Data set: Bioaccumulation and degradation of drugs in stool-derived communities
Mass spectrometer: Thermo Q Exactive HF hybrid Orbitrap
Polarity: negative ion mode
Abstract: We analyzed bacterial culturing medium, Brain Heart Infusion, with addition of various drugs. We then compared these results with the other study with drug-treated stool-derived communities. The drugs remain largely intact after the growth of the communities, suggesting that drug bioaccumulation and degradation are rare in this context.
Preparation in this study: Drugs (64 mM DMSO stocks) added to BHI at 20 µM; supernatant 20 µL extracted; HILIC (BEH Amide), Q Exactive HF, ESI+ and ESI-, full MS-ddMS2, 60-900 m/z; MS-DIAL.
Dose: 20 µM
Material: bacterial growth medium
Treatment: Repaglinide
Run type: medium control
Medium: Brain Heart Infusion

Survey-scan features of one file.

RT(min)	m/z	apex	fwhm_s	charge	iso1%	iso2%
0.92	517.231	3.1e5	3	-	-	-
0.92	226.018	3.0e5	8	-	-	-
0.92	99.044	2.5e5	4	-	-	-
0.92	537.166	2.5e5	4	-	-	-
0.92	273.108	2.2e5	7	-	-	-
0.92	181.061	2.2e5	4	-	-	-
0.92	323.014	2.0e5	7	-	-	-
0.92	428.053	1.9e5	4	-	-	-
0.92	453.272	1.7e5	3	-	-	-
0.92	285.029	1.6e5	3	-	-	-
0.92	141.019	1.5e5	4	-	-	-
0.92	430.219	1.4e5	4	-	-	-
0.92	219.068	1.4e5	2	-	-	-
0.92	372.214	1.4e5	5	-	-	-
0.93	505.230	1.5e6	3	1	20	-
0.93	482.262	1.5e6	4	1	22	-
0.93	354.204	1.3e6	15	-	-	-
0.93	186.040	1.3e6	6	-	-	-
0.93	275.104	1.3e6	4	-	-	-
0.93	409.246	1.0e6	17	-	-	-
0.93	287.125	7.5e5	5	-	-	-
0.93	197.129	6.8e5	5	-	-	-
0.93	60.280	6.3e5	5	-	-	-
0.93	60.279	5.8e5	5	-	-	-
0.93	220.065	5.8e5	12	-	-	-
0.93	242.117	5.2e5	5	-	-	-
0.93	386.157	4.2e5	4	-	-	-
0.93	79.956	4.2e5	3	-	-	-
0.93	181.098	3.8e5	5	-	-	-
0.93	273.093	3.8e5	4	-	-	-
0.93	186.077	3.7e5	8	-	-	-
0.93	502.231	3.2e5	3	-	-	-
0.93	213.124	3.2e5	5	-	-	-
0.93	169.098	2.9e5	4	-	-	-
0.93	444.199	2.9e5	3	-	-	-
0.93	152.035	2.7e5	4	-	-	-
0.93	298.177	2.7e5	12	-	-	-
0.93	173.962	2.6e5	2	-	-	-
0.93	169.014	2.4e5	3	-	-	-
0.93	596.331	2.3e5	5	-	-	-
0.93	279.093	2.0e5	3	-	-	-
0.93	189.022	2.0e5	5	-	-	-
0.93	779.293	1.9e5	3	-	-	-
0.93	154.050	1.9e5	4	-	-	-
0.93	235.072	1.8e5	3	-	-	-
0.93	185.045	1.8e5	8	-	-	-
0.93	181.994	1.7e5	3	-	-	-
0.93	271.040	1.7e5	4	-	-	-
0.93	335.152	1.6e5	2	-	-	-
0.93	291.200	1.5e5	3	-	-	-
0.93	343.151	1.4e5	3	-	-	-
0.93	213.088	1.4e5	5	-	-	-
0.93	117.928	1.3e5	6	-	-	-
0.94	260.104	1.4e6	6	-	-	-
0.94	158.045	1.3e6	6	-	-	-
0.94	219.077	1.1e6	4	-	-	-
0.94	271.095	1.0e6	3	-	-	-
0.94	286.141	9.7e5	6	-	-	-
0.94	247.099	7.3e5	3	-	-	-
0.94	140.035	5.1e5	5	-	-	-
0.94	276.055	4.9e5	3	-	-	-
0.94	152.986	4.9e5	5	-	-	-
0.94	198.023	4.7e5	4	-	-	-
0.94	477.246	4.1e5	3	-	-	-
0.94	288.109	4.0e5	8	-	-	-
0.94	248.077	3.8e5	6	-	-	-
0.94	200.093	3.8e5	4	-	-	-
0.94	301.084	3.7e5	4	-	-	-
0.94	181.017	3.3e5	4	-	-	-
0.94	257.151	3.0e5	4	-	-	-
0.94	264.037	3.0e5	3	-	-	-
0.94	238.049	2.9e5	4	-	-	-
0.94	159.007	2.7e5	6	-	-	-
0.94	206.013	2.3e5	2	-	-	-
0.94	274.130	2.2e5	4	-	-	-
0.94	269.034	2.2e5	5	-	-	-
0.94	242.049	2.2e5	4	-	-	-
0.94	171.029	2.2e5	10	-	-	-
0.94	306.110	2.1e5	4	-	-	-
0.94	426.244	2.0e5	4	-	-	-
0.94	230.067	2.0e5	5	-	-	-
0.94	246.044	1.9e5	8	-	-	-
0.94	461.205	1.9e5	3	-	-	-
0.94	159.066	1.7e5	2	-	-	-
0.94	205.017	1.6e5	3	-	-	-
0.94	247.999	1.6e5	2	-	-	-
0.94	305.216	1.5e5	2	-	-	-
0.94	199.061	1.5e5	2	-	-	-
0.94	126.055	1.5e5	4	-	-	-
0.94	205.029	1.3e5	3	-	-	-
0.94	202.072	1.4e6	5	1	8	-
0.94	263.104	8.8e5	5	1	16	-
0.94	159.029	6.6e5	7	-	-	-
0.94	80.964	6.4e5	5	-	-	-
0.94	331.115	6.1e5	2	-	-	-
0.94	189.040	4.2e5	5	-	-	-
0.94	269.114	4.2e5	5	-	-	-
0.94	187.072	3.8e5	5	-	-	-
0.94	171.946	3.5e5	5	-	-	-
0.94	184.097	3.5e5	7	-	-	-
0.94	92.995	3.1e5	17	-	-	-
0.94	246.098	2.8e5	3	-	-	-
0.94	122.975	2.6e5	5	-	-	-
0.94	138.986	2.3e5	4	-	-	-
0.94	208.010	2.2e5	3	-	-	-
0.94	119.035	2.0e5	10	-	-	-
0.94	219.992	2.0e5	3	-	-	-
0.94	319.039	1.8e5	5	-	-	-
0.94	155.034	1.8e5	4	-	-	-
0.94	315.028	1.8e5	3	-	-	-
0.94	205.071	1.8e5	3	-	-	-
0.94	125.024	1.6e5	13	-	-	-
0.94	303.027	1.4e5	3	-	-	-
0.94	287.161	1.3e5	4	-	-	-
0.94	237.035	1.3e5	3	-	-	-
0.94	128.071	1.3e5	3	-	-	-
0.95	181.050	1.3e6	5	1	14	-
0.95	245.984	6.2e5	3	-	-	-
0.95	276.112	5.1e5	12	-	-	-
0.95	385.070	4.7e5	2	-	-	-
0.95	201.088	3.6e5	3	-	-	-
0.95	133.013	2.9e5	11	-	-	-
0.95	287.032	2.1e5	3	-	-	-
0.95	362.136	1.9e5	2	-	-	-
0.95	301.012	1.9e5	3	-	-	-
0.95	111.008	1.5e5	2	-	-	-
0.96	460.230	9.7e5	3	-	-	-
0.96	115.920	9.1e5	42	-	-	-
0.96	160.061	7.9e5	4	-	-	-
0.96	144.991	6.5e5	21	-	-	-
0.96	299.080	4.6e5	5	-	-	-
0.96	256.077	4.1e5	5	-	-	-
0.96	127.000	3.9e5	5	-	-	-
0.96	223.020	3.3e5	11	-	-	-
0.96	274.094	1.9e5	5	-	-	-
0.96	242.067	1.9e5	4	-	-	-
0.96	140.071	1.5e5	3	-	-	-
0.96	232.975	1.1e6	3	-	-	-
0.96	331.151	1.1e6	3	-	-	-
0.96	363.141	9.2e5	2	-	-	-
0.96	156.030	6.7e5	3	-	-	-
0.96	316.151	4.7e5	2	-	-	-
0.96	206.941	4.6e5	6	-	-	-
0.96	318.137	4.4e5	3	-	-	-
0.96	241.010	4.3e5	19	-	-	-
0.96	229.952	3.8e5	4	-	-	-
0.96	395.149	3.7e5	5	-	-	-
0.96	350.136	3.2e5	2	-	-	-
0.96	132.867	2.9e5	6	-	-	-
0.96	356.102	2.9e5	3	-	-	-
0.96	226.108	2.4e5	7	-	-	-
0.96	351.009	2.2e5	2	-	-	-
0.96	177.041	2.0e5	4	-	-	-
0.96	253.093	1.7e5	2	-	-	-
0.97	115.020	1.5e6	5	-	-	-
0.97	330.167	1.5e6	4	1	12	-
0.97	201.038	1.3e6	3	-	-	-
0.97	366.177	1.3e6	3	1	22	-
0.97	281.099	1.3e6	3	-	-	-
0.97	332.097	1.2e6	3	-	-	-
0.97	94.994	9.2e5	5	-	-	-
0.97	308.135	6.1e5	3	-	-	-
0.97	245.085	6.0e5	8	-	-	-
0.97	157.011	5.8e5	3	-	-	-
0.97	211.008	4.5e5	11	-	-	-
0.97	71.013	4.0e5	5	-	-	-
0.97	182.118	3.8e5	6	-	-	-
0.97	146.081	3.8e5	4	-	-	-
0.97	355.207	3.6e5	12	-	-	-
0.97	415.220	3.3e5	4	-	-	-
0.97	231.967	3.2e5	2	-	-	-
0.97	88.039	3.2e5	4	-	-	-
0.97	138.019	3.1e5	7	-	-	-
0.97	144.959	3.0e5	4	-	-	-
0.97	191.014	2.9e5	12	-	-	-
0.97	170.082	2.6e5	5	-	-	-
0.97	219.101	2.0e5	3	-	-	-
0.98	316.121	1.4e6	3	-	-	-
0.98	179.056	1.3e6	3	-	-	-
0.98	100.933	1.0e6	12	-	-	-
0.98	263.125	8.9e5	3	-	-	-
0.98	89.260	8.7e5	4	-	-	-
0.98	323.007	5.2e5	2	-	-	-
0.98	278.981	4.8e5	3	-	-	-
0.98	161.026	4.2e5	2	-	-	-
0.98	114.024	4.0e5	5	-	-	-
0.98	315.125	3.9e5	4	-	-	-
0.98	209.004	3.6e5	8	-	-	-
0.98	217.012	3.2e5	3	-	-	-
0.98	241.974	2.8e5	3	-	-	-
0.98	364.152	2.6e5	2	-	-	-
0.98	87.008	1.0e6	6	-	-	-
0.98	88.788	7.9e5	3	-	-	-
0.98	290.034	5.9e5	6	-	-	-
0.98	135.026	4.7e5	6	-	-	-
0.98	408.168	4.3e5	2	-	-	-
0.98	99.925	4.3e5	6	-	-	-
0.98	112.963	3.8e5	12	-	-	-
0.98	321.167	3.5e5	3	-	-	-
0.98	317.099	3.0e5	2	-	-	-
